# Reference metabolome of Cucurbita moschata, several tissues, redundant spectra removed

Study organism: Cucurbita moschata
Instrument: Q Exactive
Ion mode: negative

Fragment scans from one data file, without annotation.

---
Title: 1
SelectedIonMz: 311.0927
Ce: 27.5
mass_to_charge: [93.0334, 121.0285, 130.0415, 131.0493, 143.0494, 145.0650, 236.0839, 237.0918, 238.0951, 267.1028, 268.1063, 311.0923]
intensity: [5, 19, 2, 5, 7, 28, 8, 100, 7, 28, 2, 9]

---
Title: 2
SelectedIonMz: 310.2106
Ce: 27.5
mass_to_charge: [57.0331, 59.0126, 71.0489, 109.0649, 110.0682, 111.0439, 127.0755, 129.0914, 130.0945, 195.1386, 196.1418, 248.2098, 252.1684, 274.1892, 292.2001, 293.2044, 310.2106]
intensity: [2, 2, 4, 4, 2, 3, 2, 3, 2, 9, 12, 2, 6, 2, 70, 4, 100]

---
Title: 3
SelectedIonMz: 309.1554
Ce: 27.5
mass_to_charge: [59.0125, 80.9639, 101.0235, 209.1171, 249.1338]
intensity: [100, 8, 3, 5, 4]

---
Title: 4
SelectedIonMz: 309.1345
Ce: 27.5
mass_to_charge: [59.0125, 161.1328, 205.1228, 249.1133]
intensity: [100, 7, 34, 2]

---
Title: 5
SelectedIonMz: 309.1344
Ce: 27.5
mass_to_charge: [59.0125, 161.1327, 205.1227, 206.1262, 249.1127]
intensity: [100, 10, 32, 2, 2]

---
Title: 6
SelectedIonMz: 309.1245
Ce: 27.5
mass_to_charge: [59.0125, 72.0078, 74.0234, 107.0490, 116.0495, 130.0654, 142.0652, 157.0762, 159.0919, 201.0665, 203.0819, 204.0854, 222.0919, 265.1342, 309.1246]
intensity: [23, 7, 10, 3, 34, 2, 11, 7, 10, 2, 100, 5, 13, 6, 17]

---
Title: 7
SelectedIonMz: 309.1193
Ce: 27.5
mass_to_charge: [58.0047, 59.0125, 71.0125, 72.9918, 75.0074, 85.0283, 89.0232, 95.0127, 101.0232, 113.0235, 119.0339, 128.0343, 129.0547, 143.0342, 146.0814, 147.0654, 149.0442, 161.0446, 179.0554, 180.0659, 217.1185, 309.1185]
intensity: [2, 69, 43, 3, 5, 7, 53, 3, 28, 16, 26, 5, 5, 3, 13, 6, 3, 4, 4, 5, 3, 100]

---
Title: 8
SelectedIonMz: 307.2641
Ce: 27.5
mass_to_charge: [62.2404, 70.1753, 77.9931, 80.6855, 85.2765, 94.9684, 252.3200, 275.4933, 307.2640]
intensity: [5, 16, 4, 5, 5, 4, 5, 5, 100]

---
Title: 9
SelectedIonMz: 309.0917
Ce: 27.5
mass_to_charge: [56.0492, 59.0125, 65.0383, 68.0492, 74.0235, 93.0334, 113.0710, 125.0710, 125.0962, 143.0451, 146.0814, 157.0610, 169.0611, 170.0642, 203.0491, 204.0519, 227.1284, 235.1337]
intensity: [4, 5, 9, 4, 68, 2, 5, 42, 6, 5, 4, 36, 100, 3, 97, 4, 2, 9]

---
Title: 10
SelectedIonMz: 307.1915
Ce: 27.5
mass_to_charge: [59.0125, 83.0490, 95.0491, 97.0647, 109.0648, 141.0912, 163.1119, 165.1273, 178.0990, 185.1176, 191.1432, 209.1176, 210.1205, 219.1380, 238.1204, 245.1906, 253.1080, 263.2016, 271.1702, 289.1808, 290.1836, 307.1914]
intensity: [4, 5, 2, 2, 2, 5, 5, 4, 6, 2, 8, 44, 2, 2, 3, 11, 2, 3, 2, 36, 3, 100]

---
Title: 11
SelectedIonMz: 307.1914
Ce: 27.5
mass_to_charge: [57.0332, 59.0125, 71.0125, 83.0488, 97.0647, 109.0644, 111.0804, 125.0959, 151.1118, 155.1067, 165.1276, 167.1064, 179.1070, 181.1222, 191.1069, 191.1429, 209.1176, 211.1329, 245.1904, 263.2012, 289.1808, 307.1907]
intensity: [9, 10, 7, 6, 17, 5, 5, 6, 16, 14, 21, 5, 6, 20, 12, 7, 49, 6, 35, 11, 50, 100]

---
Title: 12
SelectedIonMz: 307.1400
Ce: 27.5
mass_to_charge: [57.0330, 59.0126, 71.0125, 72.9918, 75.0072, 85.0284, 89.0232, 99.0082, 101.0233, 113.0232, 119.0339, 127.0753, 134.9445, 143.0457, 145.0862, 307.1398]
intensity: [4, 64, 26, 4, 4, 7, 20, 4, 22, 10, 9, 11, 3, 4, 19, 100]

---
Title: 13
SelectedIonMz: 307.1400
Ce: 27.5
mass_to_charge: [55.0174, 58.0046, 59.0125, 71.0125, 72.9917, 83.0127, 85.0282, 87.0074, 89.0232, 95.0126, 99.0804, 101.0233, 113.0234, 119.0340, 127.0757, 129.0913, 141.0912, 145.0861, 146.0894, 225.1128, 307.1398]
intensity: [1, 2, 45, 23, 3, 2, 7, 2, 22, 2, 23, 18, 10, 8, 4, 2, 2, 73, 2, 3, 100]

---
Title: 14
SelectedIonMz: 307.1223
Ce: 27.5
mass_to_charge: [74.9894, 91.0208, 93.0001, 149.0087, 159.0837, 161.0627, 209.0119, 223.0278, 224.0280, 291.0909, 292.0922, 307.1237]
intensity: [5, 3, 4, 3, 7, 2, 2, 49, 3, 100, 10, 3]

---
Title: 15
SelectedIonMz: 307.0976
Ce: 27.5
mass_to_charge: [65.0384, 71.0489, 97.0646, 121.0648, 162.0312, 177.0549, 185.1174, 191.1433, 207.0806, 233.1545, 235.0760, 235.1337, 236.0836, 245.1911, 249.1494, 263.0716, 264.0783, 289.1810, 291.0666, 292.0743, 293.0767, 307.0974]
intensity: [4, 9, 6, 5, 5, 8, 5, 3, 4, 5, 11, 12, 5, 5, 8, 39, 8, 43, 21, 100, 8, 58]

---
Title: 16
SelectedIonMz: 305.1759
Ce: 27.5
mass_to_charge: [57.0333, 59.0125, 71.0488, 95.0490, 97.0647, 109.0648, 125.0962, 133.0648, 135.0805, 151.1121, 171.1018, 185.1175, 189.1272, 209.1177, 223.1335, 233.1175, 243.1749, 249.1492, 263.1648, 277.1811, 287.1652, 305.1756]
intensity: [5, 6, 17, 13, 12, 21, 22, 9, 94, 8, 7, 14, 8, 22, 16, 11, 10, 35, 13, 5, 31, 100]

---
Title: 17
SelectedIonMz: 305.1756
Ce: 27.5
mass_to_charge: [57.0331, 59.0126, 71.0490, 73.0284, 97.0647, 99.0440, 109.0651, 123.0808, 125.0599, 135.0806, 149.0964, 189.1269, 193.1224, 205.1226, 219.1387, 243.1750, 249.1502, 261.1851, 269.1544, 287.1656, 288.1680, 305.1761]
intensity: [5, 17, 16, 7, 8, 98, 5, 26, 12, 8, 10, 5, 6, 7, 10, 54, 8, 6, 6, 79, 6, 100]

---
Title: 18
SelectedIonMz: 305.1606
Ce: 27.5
mass_to_charge: [59.0125, 71.0126, 73.0282, 85.0284, 101.0231, 263.1488]
intensity: [100, 5, 2, 2, 4, 5]

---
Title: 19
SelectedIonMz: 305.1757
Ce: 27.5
mass_to_charge: [59.0125, 71.0488, 73.0279, 95.0486, 97.0648, 99.0440, 109.0650, 123.0808, 125.0596, 135.0806, 136.0513, 149.0961, 175.1118, 189.1272, 205.1222, 219.1383, 243.1757, 249.1502, 261.1876, 269.1548, 287.1655, 305.1760]
intensity: [15, 16, 11, 5, 10, 100, 8, 23, 9, 7, 8, 9, 6, 6, 6, 8, 52, 7, 5, 10, 79, 83]

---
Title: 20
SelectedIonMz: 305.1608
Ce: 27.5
mass_to_charge: [59.0125, 71.0126, 73.0282, 85.0283, 99.0552, 101.0232, 113.0233, 128.0345, 143.0451, 161.0445, 263.1496]
intensity: [100, 8, 3, 4, 2, 9, 4, 3, 5, 2, 3]

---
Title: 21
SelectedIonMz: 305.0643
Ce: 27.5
mass_to_charge: [59.0126, 61.9870, 71.0126, 72.9918, 75.0075, 111.0189, 115.0025, 133.0130, 133.0496, 305.0640]
intensity: [3, 2, 3, 18, 11, 3, 3, 5, 100, 4]

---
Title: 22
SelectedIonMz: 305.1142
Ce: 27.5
mass_to_charge: [71.0126, 96.9588, 145.0762, 159.0552, 159.0920, 160.0634, 161.0712, 162.0751, 173.1077, 175.0869, 185.1077, 186.0788, 187.0868, 189.0662, 190.0706, 201.1027, 203.0820, 203.1184, 229.0978, 230.1010, 277.1194, 305.1141]
intensity: [9, 5, 21, 4, 4, 66, 100, 4, 7, 45, 5, 3, 17, 81, 5, 25, 24, 24, 54, 3, 8, 35]

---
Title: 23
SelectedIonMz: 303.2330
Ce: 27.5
mass_to_charge: [51.4673, 72.2814, 76.4159, 85.8744, 88.3685, 98.2055, 162.6205, 229.5713, 303.2332]
intensity: [2, 2, 2, 2, 2, 7, 2, 3, 100]

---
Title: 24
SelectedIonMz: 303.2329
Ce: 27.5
mass_to_charge: [51.4959, 57.6533, 85.0195, 95.5017, 100.5935, 186.3145, 303.2328]
intensity: [1, 1, 1, 1, 1, 1, 100]

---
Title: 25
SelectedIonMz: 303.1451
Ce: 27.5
mass_to_charge: [57.0331, 59.0126, 70.0284, 91.0387, 96.0079, 113.0345, 114.0186, 125.0961, 131.0453, 139.1119, 141.1273, 167.1069, 185.1176, 186.1212, 188.0707, 201.1124, 211.0977, 229.1078, 229.1435, 285.0879, 303.1444]
intensity: [4, 7, 4, 2, 2, 4, 6, 4, 6, 5, 4, 16, 100, 5, 5, 3, 2, 14, 2, 8, 37]

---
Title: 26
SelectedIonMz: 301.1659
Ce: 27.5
mass_to_charge: [134.9930, 136.9724, 161.0629, 203.0557, 217.0715, 218.0729, 285.1347, 286.1364, 301.1659]
intensity: [5, 2, 6, 3, 81, 5, 35, 4, 100]

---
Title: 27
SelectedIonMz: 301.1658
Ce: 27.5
mass_to_charge: [165.1277, 183.1384, 184.1416, 209.1179, 227.1284, 301.1660]
intensity: [4, 100, 5, 2, 6, 8]

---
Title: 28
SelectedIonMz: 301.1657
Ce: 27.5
mass_to_charge: [59.0125, 111.0809, 165.1276, 183.1383, 184.1414, 209.1177, 227.1284, 257.1292, 301.1657]
intensity: [3, 2, 32, 100, 4, 5, 42, 8, 21]

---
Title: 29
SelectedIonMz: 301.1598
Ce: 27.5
mass_to_charge: [123.0075, 138.0310, 139.0392, 161.0637, 217.0720, 222.9772, 225.9949, 229.2267, 240.0712, 266.2974, 285.1337, 286.1357, 299.1451, 301.1598]
intensity: [2, 1, 1, 1, 4, 1, 1, 1, 1, 1, 1, 2, 1, 100]

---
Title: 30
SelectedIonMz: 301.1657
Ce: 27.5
mass_to_charge: [165.1277, 183.1383, 184.1416, 209.1178, 227.1284, 228.1320, 301.1662]
intensity: [30, 100, 5, 10, 37, 2, 18]

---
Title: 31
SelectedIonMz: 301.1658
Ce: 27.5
mass_to_charge: [57.0331, 59.0125, 71.0126, 71.0489, 99.0803, 111.0806, 165.1277, 171.1018, 183.1384, 193.1230, 211.1334, 212.1370, 213.1490, 229.1443, 237.1870, 241.1440, 255.1596, 265.1440]
intensity: [2, 5, 20, 4, 3, 9, 4, 18, 9, 2, 100, 5, 3, 6, 3, 14, 4, 3]

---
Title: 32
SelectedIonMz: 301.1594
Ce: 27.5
mass_to_charge: [56.0458, 59.0126, 69.8854, 107.0126, 121.0292, 123.0079, 134.9935, 151.0029, 161.0629, 178.9977, 203.0551, 217.0717, 218.0724, 271.1136, 272.1164, 285.1349, 286.1364, 287.1389, 301.1611]
intensity: [1, 1, 5, 1, 1, 1, 2, 4, 2, 1, 1, 26, 2, 10, 1, 13, 39, 3, 100]

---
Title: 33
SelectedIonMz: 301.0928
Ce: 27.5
mass_to_charge: [93.0333, 121.0284, 139.0390, 140.0425]
intensity: [6, 10, 100, 2]

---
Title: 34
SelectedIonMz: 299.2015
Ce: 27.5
mass_to_charge: [59.0125, 217.0022, 299.2013]
intensity: [1, 1, 100]

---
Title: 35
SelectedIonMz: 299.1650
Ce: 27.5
mass_to_charge: [117.0333, 119.0490, 121.0286, 145.0284, 146.0317, 162.0314, 163.0390, 299.1650]
intensity: [12, 4, 3, 65, 2, 1, 2, 100]

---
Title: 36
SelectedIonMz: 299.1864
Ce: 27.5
mass_to_charge: [57.0332, 59.0126, 69.0333, 71.0126, 83.0489, 85.0283, 87.0076, 95.0492, 97.0647, 99.0804, 137.0961, 139.1120, 143.0704, 149.0967, 155.1070, 165.0910, 183.1020, 193.0865, 201.1128, 211.1334, 263.1661, 299.1863]
intensity: [2, 5, 2, 2, 2, 6, 41, 3, 10, 4, 3, 4, 9, 3, 7, 2, 19, 2, 12, 8, 4, 100]

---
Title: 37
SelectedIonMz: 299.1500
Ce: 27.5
mass_to_charge: [59.0125, 71.0126, 74.9898, 89.0232, 124.0395, 133.0494, 137.0233, 138.0553, 184.0605]
intensity: [100, 3, 2, 3, 2, 10, 14, 3, 6]

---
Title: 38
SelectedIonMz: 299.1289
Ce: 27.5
mass_to_charge: [87.0074, 93.0334, 109.0647, 120.0570, 134.0365, 135.0446, 137.0232, 145.0652, 146.0682, 147.0710, 165.0913, 166.0948, 173.0601, 174.0632, 183.1017, 192.0744, 193.0866, 194.0895, 196.0731, 269.0816, 271.1333, 299.1271]
intensity: [4, 11, 3, 9, 6, 9, 4, 5, 4, 4, 100, 4, 5, 4, 3, 3, 94, 5, 4, 3, 5, 4]

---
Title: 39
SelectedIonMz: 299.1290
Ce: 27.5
mass_to_charge: [59.0126, 68.9969, 87.0077, 93.0334, 123.0805, 169.0642, 199.1113, 205.0858, 207.1017, 210.0683, 211.0760, 211.1328, 213.0913, 217.0026, 225.1123, 227.1062, 229.1232, 240.0787, 243.1014, 255.1006, 257.1178, 299.1274]
intensity: [13, 21, 11, 41, 30, 6, 7, 7, 10, 28, 20, 6, 17, 8, 10, 5, 57, 17, 7, 8, 5, 100]

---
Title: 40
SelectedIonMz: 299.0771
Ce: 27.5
mass_to_charge: [93.0333, 137.0234, 138.0266]
intensity: [61, 100, 3]

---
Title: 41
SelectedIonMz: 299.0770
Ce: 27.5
mass_to_charge: [93.0333, 137.0234, 138.0269]
intensity: [44, 100, 3]

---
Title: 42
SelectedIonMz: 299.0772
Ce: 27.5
mass_to_charge: [71.0127, 93.0333, 137.0234, 138.0268]
intensity: [2, 76, 100, 4]

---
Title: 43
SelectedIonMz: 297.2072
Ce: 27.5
mass_to_charge: [57.0332, 59.0125, 68.0241, 71.0126, 83.0492, 99.0804, 101.0230, 113.0963, 121.0284, 129.0912, 139.1117, 143.0706, 155.1068, 167.1069, 169.1223, 179.1072, 183.1021, 185.1178, 197.1178, 279.1963, 280.2005, 297.2076]
intensity: [3, 9, 4, 4, 2, 4, 3, 5, 18, 15, 3, 2, 4, 10, 5, 2, 11, 6, 34, 24, 2, 100]

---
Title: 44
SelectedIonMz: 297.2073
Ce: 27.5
mass_to_charge: [57.0332, 59.0125, 71.0125, 93.0333, 99.0802, 111.0805, 113.0960, 121.0285, 129.0910, 139.1120, 155.1070, 157.0861, 167.1069, 169.1226, 179.1073, 183.1020, 185.1181, 197.1177, 211.1333, 279.1964, 280.2008, 297.2074]
intensity: [3, 6, 2, 2, 4, 2, 6, 23, 5, 4, 4, 6, 5, 3, 3, 9, 5, 22, 3, 24, 3, 100]

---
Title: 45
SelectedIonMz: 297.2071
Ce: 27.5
mass_to_charge: [59.0125, 71.0125, 85.0645, 89.0231, 99.0801, 101.0231, 115.0753, 121.0282, 169.1225, 181.1225, 183.1380, 193.1227, 197.1178, 199.1334, 211.1333, 233.1546, 239.0752, 253.0910, 267.1060, 279.1965, 280.2000, 297.2070]
intensity: [11, 6, 3, 5, 5, 4, 11, 3, 5, 8, 4, 3, 15, 7, 29, 3, 4, 8, 9, 26, 2, 100]

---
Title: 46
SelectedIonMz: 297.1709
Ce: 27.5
mass_to_charge: [59.0125, 69.0333, 71.0125, 89.0231, 93.0336, 101.0230, 113.0232, 121.0285, 130.0416, 131.0493, 149.0598, 167.1069, 179.1068, 179.1433, 195.1386, 205.1225, 211.0970, 223.1334, 224.1367]
intensity: [11, 3, 5, 5, 3, 3, 2, 3, 3, 11, 13, 5, 2, 4, 10, 11, 2, 100, 7]

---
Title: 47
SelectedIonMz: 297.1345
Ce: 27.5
mass_to_charge: [59.0126, 65.0383, 81.0334, 83.0490, 93.0334, 97.0646, 121.0285, 125.0961, 130.0412, 131.0491, 147.0443, 149.0599, 171.1021, 191.1434, 209.1180, 209.1537, 217.1224, 225.1491, 226.1525, 235.1336, 236.1368, 297.1384]
intensity: [5, 19, 13, 4, 12, 4, 33, 28, 4, 16, 4, 23, 14, 9, 15, 12, 8, 100, 5, 64, 5, 17]

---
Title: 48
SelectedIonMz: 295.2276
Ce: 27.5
mass_to_charge: [57.0333, 59.0125, 71.0125, 92.0249, 209.1541, 210.1579, 223.1700, 251.2029, 277.2173, 278.2218, 281.1068, 295.2252]
intensity: [1, 7, 2, 1, 39, 2, 20, 1, 51, 5, 2, 100]

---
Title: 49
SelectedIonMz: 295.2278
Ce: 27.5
mass_to_charge: [57.0331, 59.0126, 113.0960, 177.1278, 179.1430, 181.1226, 195.1384, 196.1418, 230.0773, 277.2171, 278.2205, 295.2278]
intensity: [1, 3, 3, 1, 1, 1, 22, 1, 1, 20, 2, 100]

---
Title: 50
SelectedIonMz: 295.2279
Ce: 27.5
mass_to_charge: [57.0332, 59.0125, 97.0644, 113.0961, 170.0576, 171.1018, 179.1435, 195.1384, 196.1418, 233.1910, 237.1777, 277.1808, 277.2166, 278.1844, 278.2203, 295.2274]
intensity: [1, 3, 1, 2, 1, 9, 1, 17, 1, 1, 1, 20, 24, 2, 2, 100]

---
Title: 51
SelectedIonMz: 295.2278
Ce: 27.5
mass_to_charge: [57.0331, 113.0960, 179.1436, 181.1229, 295.2278]
intensity: [2, 5, 1, 1, 100]

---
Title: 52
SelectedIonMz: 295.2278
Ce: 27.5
mass_to_charge: [59.0124, 111.0043, 113.0960, 155.1071, 171.1019, 183.1022, 195.1381, 196.0926, 277.2175, 278.2200, 295.2278]
intensity: [3, 1, 2, 2, 14, 15, 10, 1, 27, 2, 100]

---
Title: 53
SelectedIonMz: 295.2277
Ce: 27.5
mass_to_charge: [57.0331, 59.0124, 68.0241, 69.0211, 69.0274, 99.0802, 113.0961, 128.9916, 129.9937, 141.1274, 179.1429, 183.1380, 195.1384, 212.9472, 251.2377, 277.2173, 278.2218, 295.2278]
intensity: [1, 3, 20, 2, 5, 1, 2, 1, 1, 1, 1, 2, 15, 1, 1, 14, 1, 100]

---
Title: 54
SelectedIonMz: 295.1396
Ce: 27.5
mass_to_charge: [59.0125, 68.0241, 69.0274, 133.0495, 235.1183]
intensity: [100, 22, 3, 2, 4]

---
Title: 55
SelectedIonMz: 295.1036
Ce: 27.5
mass_to_charge: [59.0125, 60.0675, 71.0126, 72.9917, 133.0497, 134.0460, 231.8099]
intensity: [44, 9, 14, 10, 100, 55, 9]

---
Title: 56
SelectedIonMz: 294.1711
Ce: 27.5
mass_to_charge: [59.0125, 68.0241, 71.0125, 85.0282, 162.1278, 164.1435, 165.1467, 190.1232, 206.1542, 208.1337, 232.1703, 276.1607, 294.1707]
intensity: [5, 100, 2, 3, 5, 14, 2, 22, 3, 26, 38, 17, 86]

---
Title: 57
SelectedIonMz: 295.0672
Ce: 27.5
mass_to_charge: [58.0047, 59.0125, 71.0126, 72.9919, 75.0075, 83.0126, 85.0283, 87.0076, 89.0232, 95.0127, 101.0232, 113.0233, 115.0390, 119.0339, 131.0339, 133.0495, 143.0342, 161.0444, 179.0554, 237.0614]
intensity: [3, 100, 56, 6, 11, 3, 10, 2, 70, 4, 33, 23, 4, 35, 2, 6, 3, 4, 8, 4]

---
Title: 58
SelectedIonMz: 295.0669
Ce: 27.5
mass_to_charge: [55.0175, 58.0046, 59.0125, 71.0125, 72.9918, 73.0282, 75.0074, 83.0125, 85.0281, 87.0074, 89.0232, 95.0127, 101.0232, 113.0233, 115.0389, 119.0339, 131.0339, 133.0496, 143.0339, 161.0448, 179.0550, 237.0614]
intensity: [3, 4, 100, 72, 13, 3, 20, 3, 14, 4, 87, 5, 37, 29, 4, 39, 3, 46, 5, 4, 9, 7]

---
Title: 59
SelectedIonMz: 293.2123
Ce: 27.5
mass_to_charge: [57.0332, 59.0125, 68.0241, 71.0126, 99.0077, 113.0961, 136.0884, 177.0914, 183.1024, 183.1386, 192.1150, 193.1221, 193.1592, 194.1630, 195.1375, 211.1338, 220.1465, 221.1542, 236.1051, 249.1856, 275.2011, 293.2123]
intensity: [4, 2, 16, 2, 2, 11, 29, 3, 4, 10, 19, 2, 62, 3, 3, 4, 3, 6, 5, 19, 7, 100]

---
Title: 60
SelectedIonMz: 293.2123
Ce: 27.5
mass_to_charge: [57.0332, 59.0123, 69.0822, 85.0645, 97.0647, 113.0961, 116.0556, 137.8758, 139.1120, 167.1065, 177.1275, 179.1069, 195.1382, 249.2222, 275.2013, 293.2122]
intensity: [6, 2, 1, 1, 1, 17, 1, 1, 2, 2, 1, 1, 3, 2, 2, 100]

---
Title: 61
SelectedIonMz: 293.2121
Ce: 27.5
mass_to_charge: [68.0240, 70.0816, 121.1012, 125.0959, 171.1018, 172.1047, 183.1382, 185.1175, 231.2110, 275.2014, 276.2051, 293.2123]
intensity: [4, 4, 37, 2, 67, 2, 2, 2, 4, 100, 4, 69]

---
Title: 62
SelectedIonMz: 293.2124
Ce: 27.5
mass_to_charge: [71.0125, 164.0837, 177.0912, 192.1149, 195.1383, 205.1227, 207.1380, 218.0937, 220.1463, 221.1540, 222.1573, 223.1335, 236.1050, 237.1088, 275.2014, 293.2116]
intensity: [9, 2, 6, 8, 6, 9, 2, 2, 54, 100, 7, 5, 69, 5, 5, 41]

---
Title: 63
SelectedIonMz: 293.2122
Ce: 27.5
mass_to_charge: [57.0332, 59.0125, 68.0240, 71.0124, 71.0491, 125.0963, 149.0958, 156.1386, 157.1419, 185.1181, 195.1384, 205.1228, 220.1465, 221.1544, 223.1335, 235.1687, 236.1051, 256.1317, 265.2153, 275.2017, 279.0911, 293.2120]
intensity: [1, 4, 2, 2, 1, 1, 1, 1, 2, 4, 10, 2, 4, 10, 7, 1, 7, 2, 1, 8, 1, 100]
